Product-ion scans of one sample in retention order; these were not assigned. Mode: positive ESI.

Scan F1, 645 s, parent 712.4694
[264.268,3289], [497.276,2693], [518.490,2119], [535.300,2362], [591.355,5254], [641.515,2229], [647.423,10000], [669.398,4856], [670.405,2009], [702.400,2649]

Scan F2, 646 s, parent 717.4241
[184.073,1665], [264.268,2355], [497.277,2269], [577.521,2642], [669.404,4358], [670.406,2544], [671.401,2152], [702.401,10000], [703.403,4041], [717.426,2959]

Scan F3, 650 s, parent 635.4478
[264.270,4285], [264.306,2269], [282.281,1714], [465.256,1261], [522.304,1714], [523.323,3042], [524.334,1227], [631.395,1277], [633.435,6001], [635.449,10000]

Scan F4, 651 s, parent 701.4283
[71.978,335], [87.045,452], [125.000,448], [184.074,6553], [185.077,643], [565.564,312], [589.384,355], [644.342,351], [699.416,300], [701.429,10000]

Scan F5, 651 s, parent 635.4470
[239.942,1700], [264.269,8071], [327.334,2131], [355.373,1383], [515.413,1451], [523.321,1814], [632.413,2268], [633.430,5532], [633.570,1428], [635.447,10000]

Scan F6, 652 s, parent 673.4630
[157.123,1410], [177.093,1367], [449.238,1497], [536.575,1583], [561.331,1561], [562.340,1887], [620.279,1301], [632.413,1454], [653.455,1323], [673.462,10000]

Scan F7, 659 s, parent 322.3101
[97.054,1653], [110.060,1000], [124.110,792], [152.867,764], [180.168,903], [190.875,806], [194.156,1111], [208.170,833], [222.191,792], [322.310,10000]

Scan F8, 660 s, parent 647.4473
[189.170,1019], [193.051,1187], [264.270,4426], [265.274,1368], [423.192,1131], [434.281,1411], [535.319,2681], [587.550,1438], [588.436,1033], [647.449,10000]

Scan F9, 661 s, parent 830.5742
[184.072,1694], [229.139,1002], [295.119,1973], [332.147,1155], [335.164,986], [374.159,1494], [770.542,1479], [827.029,1032], [828.557,4575], [830.571,10000]

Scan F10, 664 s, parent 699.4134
[184.073,3933], [275.120,768], [312.299,977], [423.269,820], [501.835,794], [535.025,938], [605.478,807], [646.374,1342], [675.433,755], [699.415,10000]

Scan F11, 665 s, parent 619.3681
[117.959,1364], [159.108,1602], [166.083,1493], [217.021,1428], [531.440,1299], [560.519,1364], [584.277,1342], [602.986,1364], [616.556,1862], [619.363,10000]

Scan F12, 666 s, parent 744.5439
[184.077,1821], [251.092,6460], [269.102,3076], [308.145,1683], [518.269,1855], [603.538,5532], [604.541,2510], [605.545,2612], [742.522,10000], [744.533,6099]

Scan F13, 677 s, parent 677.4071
[182.091,1550], [495.258,1135], [551.081,1201], [561.343,1420], [562.365,1442], [564.469,1310], [623.528,1135], [675.510,2096], [675.523,1921], [677.405,10000]

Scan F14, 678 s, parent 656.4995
[151.078,1714], [179.071,2041], [207.066,1838], [225.077,10000], [226.086,1371], [243.086,1339], [264.117,1262], [544.362,1838], [546.389,1387], [549.339,2212]

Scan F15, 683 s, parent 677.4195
[439.206,8585], [473.433,10000], [476.991,9435], [567.330,9435], [573.349,9010], [617.585,8871], [623.366,8871], [675.432,9714], [675.515,8732], [675.555,8585]

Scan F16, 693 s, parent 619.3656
[249.068,3103], [313.199,3193], [322.205,3889], [335.288,2917], [357.934,2778], [530.414,3010], [573.356,4121], [616.575,5186], [617.496,3333], [619.366,10000]

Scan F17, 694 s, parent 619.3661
[158.963,1227], [161.020,1227], [283.261,1364], [291.218,1409], [389.252,1432], [521.557,1841], [540.006,1704], [555.518,1273], [559.509,1340], [619.367,10000]

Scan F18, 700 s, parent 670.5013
[109.063,316], [115.075,483], [181.047,363], [446.247,1880], [447.254,651], [466.320,344], [558.377,3406], [559.383,828], [667.597,397], [670.501,10000]

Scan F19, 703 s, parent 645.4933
[89.063,403], [177.088,577], [204.142,459], [244.903,416], [328.193,447], [608.421,10000], [608.565,453], [609.419,739], [643.556,472]

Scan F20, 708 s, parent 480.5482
[90.977,1403], [120.045,1403], [168.173,1561], [178.164,1448], [226.221,2444], [226.256,1493], [228.228,1403], [435.307,1606], [464.513,1606], [480.548,10000]

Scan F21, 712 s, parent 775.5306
[131.033,1426], [139.151,1403], [203.134,1693], [229.142,1782], [352.893,1470], [542.291,1715], [663.418,2896], [712.509,1381], [771.610,3474], [775.527,10000]

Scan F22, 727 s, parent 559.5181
[100.089,1691], [109.109,1197], [119.088,1244], [181.973,1292], [184.892,1315], [321.239,1526], [347.878,1244], [363.268,1244], [515.317,1597], [559.515,10000]

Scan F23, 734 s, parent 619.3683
[109.103,1553], [149.135,1388], [178.008,1294], [258.109,1342], [315.074,1459], [461.341,1294], [558.020,2423], [559.494,1412], [617.606,1365], [619.366,10000]

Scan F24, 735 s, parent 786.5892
[184.075,10000], [235.098,2524], [279.088,3511], [280.092,1617], [297.096,2111], [353.161,1973], [605.557,1854], [677.421,1893], [784.575,1716], [786.583,4497]

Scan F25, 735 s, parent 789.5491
[120.966,795], [184.074,3037], [185.080,775], [279.088,1677], [297.097,977], [677.427,680], [729.521,653], [786.591,842], [787.601,728], [789.552,10000]

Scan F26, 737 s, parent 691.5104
[117.086,1037], [226.954,1355], [251.118,986], [503.445,986], [577.358,1505], [647.423,986], [673.018,970], [689.449,2191], [689.494,6270], [691.510,10000]

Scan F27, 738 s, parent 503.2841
[112.957,1279], [213.013,1395], [379.761,2070], [399.232,2465], [415.279,1349], [457.274,2512], [458.288,1581], [460.965,1372], [500.510,1976], [503.281,10000]

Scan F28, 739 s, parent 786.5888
[184.076,10000], [235.096,3171], [261.077,3062], [279.089,8755], [297.101,3713], [353.159,3389], [689.647,3088], [729.521,3333], [784.575,3496], [786.586,7534]

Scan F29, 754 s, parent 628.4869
[81.073,961], [162.050,766], [355.079,779], [399.932,728], [559.116,805], [560.498,10000], [561.506,4246], [562.497,1299], [563.510,753], [585.522,740]

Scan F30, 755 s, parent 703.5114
[89.065,1152], [101.059,997], [184.075,3645], [326.199,1044], [443.414,1137], [560.502,2103], [561.490,1059], [591.405,1152], [645.373,1184], [703.511,10000]

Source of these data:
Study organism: Homo sapiens
Acquired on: maXis
Preparation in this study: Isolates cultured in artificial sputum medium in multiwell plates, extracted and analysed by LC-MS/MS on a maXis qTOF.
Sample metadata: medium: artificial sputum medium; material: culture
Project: CF Strains ASM Media
